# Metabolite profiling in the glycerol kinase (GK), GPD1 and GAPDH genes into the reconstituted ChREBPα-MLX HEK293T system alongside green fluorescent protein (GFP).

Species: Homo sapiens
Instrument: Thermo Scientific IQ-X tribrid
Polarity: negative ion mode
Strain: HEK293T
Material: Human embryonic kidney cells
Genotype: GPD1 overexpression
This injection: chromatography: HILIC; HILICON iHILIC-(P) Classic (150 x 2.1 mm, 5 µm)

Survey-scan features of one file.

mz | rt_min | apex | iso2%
171.139 | 1.48 | 6.5e6 | -
116.960 | 1.48 | 6.4e5 | -
185.155 | 1.48 | 5.6e5 | -
221.082 | 1.48 | 3.6e5 | -
199.170 | 1.48 | 3.5e5 | -
100.986 | 1.48 | 2.7e5 | -
138.941 | 1.48 | 2.6e5 | -
157.123 | 1.50 | 2.3e7 | -
112.052 | 1.50 | 7.0e5 | -
173.118 | 1.50 | 6.4e5 | -
213.150 | 1.50 | 5.7e5 | -
143.108 | 1.53 | 1.0e7 | -
115.040 | 1.53 | 6.6e6 | -
142.051 | 1.53 | 3.9e5 | -
215.165 | 1.53 | 2.3e5 | -
229.108 | 1.55 | 4.7e5 | -
112.986 | 1.58 | 1.6e6 | -
285.126 | 1.58 | 3.5e5 | -
159.102 | 1.58 | 2.9e5 | -
172.991 | 1.58 | 2.7e5 | -
215.092 | 1.60 | 1.0e6 | -
145.087 | 1.60 | 5.4e5 | -
101.061 | 1.60 | 4.5e5 | -
159.066 | 1.60 | 3.8e5 | -
524.299 | 1.60 | 3.3e5 | -
185.118 | 1.60 | 3.3e5 | -
241.108 | 1.60 | 3.2e5 | -
257.103 | 1.60 | 2.6e5 | -
129.055 | 1.63 | 8.5e7 | 1
130.059 | 1.63 | 6.1e6 | -
87.009 | 1.63 | 2.0e6 | -
597.304 | 1.63 | 1.4e6 | -
599.319 | 1.63 | 1.4e6 | 6
185.082 | 1.63 | 9.3e5 | -
85.066 | 1.63 | 4.4e5 | -
522.283 | 1.63 | 3.5e5 | -
242.176 | 1.63 | 3.4e5 | -
619.288 | 1.63 | 2.5e5 | -
255.124 | 1.63 | 2.5e5 | -
289.129 | 1.63 | 2.5e5 | 34
